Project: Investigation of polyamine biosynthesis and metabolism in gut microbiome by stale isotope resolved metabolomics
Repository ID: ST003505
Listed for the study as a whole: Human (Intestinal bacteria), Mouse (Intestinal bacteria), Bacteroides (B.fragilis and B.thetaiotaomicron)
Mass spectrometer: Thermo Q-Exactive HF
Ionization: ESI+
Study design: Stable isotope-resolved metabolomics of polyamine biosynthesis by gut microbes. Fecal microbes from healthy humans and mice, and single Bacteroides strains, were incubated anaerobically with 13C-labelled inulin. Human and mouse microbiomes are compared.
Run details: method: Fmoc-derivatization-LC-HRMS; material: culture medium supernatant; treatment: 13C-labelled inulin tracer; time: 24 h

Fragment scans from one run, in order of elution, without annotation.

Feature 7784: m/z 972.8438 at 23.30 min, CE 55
mass/charge,relative abundance
81.0254,742
167.8143,769
216.9555,743
249.2365,692
308.7083,749
709.1210,909
778.4030,1000
867.6106,831

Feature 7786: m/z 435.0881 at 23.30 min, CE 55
mass/charge,relative abundance
50.3539,771
52.6752,825
57.4506,807
59.9140,992
63.0925,1000
65.9219,818
71.5229,797

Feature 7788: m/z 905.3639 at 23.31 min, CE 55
mass/charge,relative abundance
136.1545,727
138.0613,751
726.3447,1000
847.5153,787
858.4677,808

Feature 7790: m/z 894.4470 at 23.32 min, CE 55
mass/charge,relative abundance
69.0721,784
88.1257,801
121.1568,831
214.0567,752
311.1972,887
504.5727,1000

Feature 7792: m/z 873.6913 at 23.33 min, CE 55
mass/charge,relative abundance
83.0622,830
148.9948,804
155.8509,902
253.9172,1000

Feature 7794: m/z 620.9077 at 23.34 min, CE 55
mass/charge,relative abundance
70.5354,863
95.7658,1000
105.6263,780
109.7029,844
112.0427,995
112.7579,844
245.9367,902
413.2839,941

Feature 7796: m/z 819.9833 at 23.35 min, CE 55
mass/charge,relative abundance
149.0257,776
175.0265,906
219.8917,762
591.0723,954
661.6484,1000
690.0592,890

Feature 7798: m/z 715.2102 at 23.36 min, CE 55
mass/charge,relative abundance
50.9651,680
62.8940,607
69.0397,688
84.0094,760
140.9178,827
267.1918,776
320.2446,875
398.2172,759
523.5778,1000

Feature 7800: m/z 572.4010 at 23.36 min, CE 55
mass/charge,relative abundance
53.0288,733
53.1701,727
59.4231,718
80.7663,862
81.4789,801
112.6353,799
128.2563,808
256.9703,1000
304.0226,891
343.5668,953

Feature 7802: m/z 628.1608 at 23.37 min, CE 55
mass/charge,relative abundance
73.6797,818
84.7836,856
86.9353,900
90.4755,740
121.4201,1000
151.4112,770
320.0311,815
327.4606,853
340.8542,818

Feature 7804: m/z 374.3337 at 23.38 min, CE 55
mass/charge,relative abundance
52.0690,782
91.9394,848
122.9211,874
226.1669,1000
238.2290,977
239.2599,952

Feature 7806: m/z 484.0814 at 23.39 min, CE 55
mass/charge,relative abundance
51.8219,647
56.3073,701
61.7960,665
62.5305,707
63.3319,1000
68.4275,620
94.0188,912
221.1598,880
269.5654,726
337.9224,957

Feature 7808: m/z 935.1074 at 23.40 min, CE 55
mass/charge,relative abundance
90.0367,781
123.9999,1000
132.9864,857
443.4973,979
455.9496,837
697.2320,839

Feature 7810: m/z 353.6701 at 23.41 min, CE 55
mass/charge,relative abundance
60.7492,695
73.6727,793
98.0810,1000
130.5387,847
152.7174,850
154.0847,771
154.5374,758

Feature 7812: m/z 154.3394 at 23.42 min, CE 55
mass/charge,relative abundance
69.0868,1000
77.7936,865

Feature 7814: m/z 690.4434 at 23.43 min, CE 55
mass/charge,relative abundance
60.1310,812
102.5440,902
168.5882,842
182.8742,984
238.0262,904
288.1487,1000

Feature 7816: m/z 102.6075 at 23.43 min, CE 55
mass/charge,relative abundance
53.6336,746
59.2839,773
63.3841,838
88.1304,816
99.0558,1000

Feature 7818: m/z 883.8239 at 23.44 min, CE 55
mass/charge,relative abundance
172.1725,759
187.0321,806
230.8903,862
251.9226,727
485.9315,988
549.1463,1000

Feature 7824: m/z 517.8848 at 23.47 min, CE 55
mass/charge,relative abundance
53.9438,734
197.9233,864
513.0136,1000

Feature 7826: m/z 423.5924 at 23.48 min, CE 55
mass/charge,relative abundance
51.0638,556
155.1644,901
359.0222,1000
362.1964,765
392.7357,756
398.7823,911

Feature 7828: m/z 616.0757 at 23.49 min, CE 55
mass/charge,relative abundance
66.0115,732
115.9569,740
216.2714,759
217.9926,763
236.8217,779
419.3012,1000

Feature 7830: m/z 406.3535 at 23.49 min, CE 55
mass/charge,relative abundance
51.2471,631
54.7113,767
86.5875,813
94.0072,784
95.7329,745
97.4892,954
148.9313,1000
206.6309,875
275.5089,843

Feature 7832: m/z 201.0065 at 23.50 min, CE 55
mass/charge,relative abundance
51.7890,811
56.3620,814
59.8651,949
60.8877,847
62.7725,885
84.5497,919
96.9135,924
107.5096,972
166.8246,1000

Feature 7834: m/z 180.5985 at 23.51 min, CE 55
mass/charge,relative abundance
55.7304,953
67.9958,903
68.8963,873
69.4553,948
70.6283,833
71.7985,846
86.7805,854
103.3520,996
132.4744,1000
160.8010,996

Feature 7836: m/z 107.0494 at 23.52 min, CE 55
mass/charge,relative abundance
53.6423,821
102.8080,1000

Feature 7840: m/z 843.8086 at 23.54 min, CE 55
mass/charge,relative abundance
64.3617,874
109.7607,1000
131.7041,957
164.5948,984
172.4424,979
196.2646,886
240.5635,963

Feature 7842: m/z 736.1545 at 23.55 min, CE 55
mass/charge,relative abundance
60.1597,791
77.3988,767
116.5049,855
133.7169,937
136.8978,774
140.9816,883
172.3416,1000
196.6954,874
229.4139,976
257.3798,946

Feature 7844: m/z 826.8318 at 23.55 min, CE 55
mass/charge,relative abundance
63.3344,771
65.3386,931
74.3218,807
76.9653,768
77.4660,801
80.1587,821
95.7815,1000
100.6736,822
107.8440,924
111.6271,813
126.8354,883

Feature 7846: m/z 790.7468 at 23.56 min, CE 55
mass/charge,relative abundance
77.9716,852
81.9455,794
229.7860,716
515.3052,945
577.4458,1000
668.7440,979
697.2651,989

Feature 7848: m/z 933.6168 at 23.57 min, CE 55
mass/charge,relative abundance
67.7471,792
68.2534,752
82.0086,913
94.8198,707
134.6568,817
168.2852,732
225.5797,839
413.9681,1000
475.6172,797
665.1819,864

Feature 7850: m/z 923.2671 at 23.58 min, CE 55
mass/charge,relative abundance
127.0181,753
127.0936,857
271.2450,752
277.1393,672
335.1623,1000
352.3377,854
737.8620,827

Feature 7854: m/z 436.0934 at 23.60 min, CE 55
mass/charge,relative abundance
59.2024,812
74.2897,764
80.5359,873
138.1246,839
141.4855,761
207.1101,848
209.5177,1000
337.6069,908

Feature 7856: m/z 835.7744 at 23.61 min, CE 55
mass/charge,relative abundance
64.9932,716
355.8969,1000
635.3332,963
691.5772,928

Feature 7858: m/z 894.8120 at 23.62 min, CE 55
mass/charge,relative abundance
153.1495,679
212.2637,887
234.1889,714
335.8863,947
361.6798,732
510.0616,837
800.7369,1000

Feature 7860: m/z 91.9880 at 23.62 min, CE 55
mass/charge,relative abundance
58.2753,935
67.9160,765
69.4953,896
72.9482,834
88.3036,1000

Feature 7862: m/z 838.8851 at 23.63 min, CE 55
mass/charge,relative abundance
65.9579,741
69.9413,819
91.9871,823
97.0803,874
183.9268,918
287.2252,1000
403.9949,982
648.6617,934

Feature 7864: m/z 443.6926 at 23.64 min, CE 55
mass/charge,relative abundance
57.1450,704
80.7817,933
100.3031,833
106.6248,1000
108.4304,835
159.8345,973
203.7890,853
245.7652,811

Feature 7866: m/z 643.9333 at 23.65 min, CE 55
mass/charge,relative abundance
67.0035,697
94.0048,998
273.9467,843
560.1306,1000
612.1122,986

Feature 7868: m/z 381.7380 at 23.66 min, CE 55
mass/charge,relative abundance
68.9627,640
75.9275,702
226.0358,809
323.0260,1000

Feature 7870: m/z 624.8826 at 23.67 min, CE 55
mass/charge,relative abundance
52.4423,747
58.8913,699
60.4840,753
65.3364,763
70.7088,748
72.1154,735
110.3507,806
133.6650,828
260.0334,1000
273.0316,825
458.6004,917
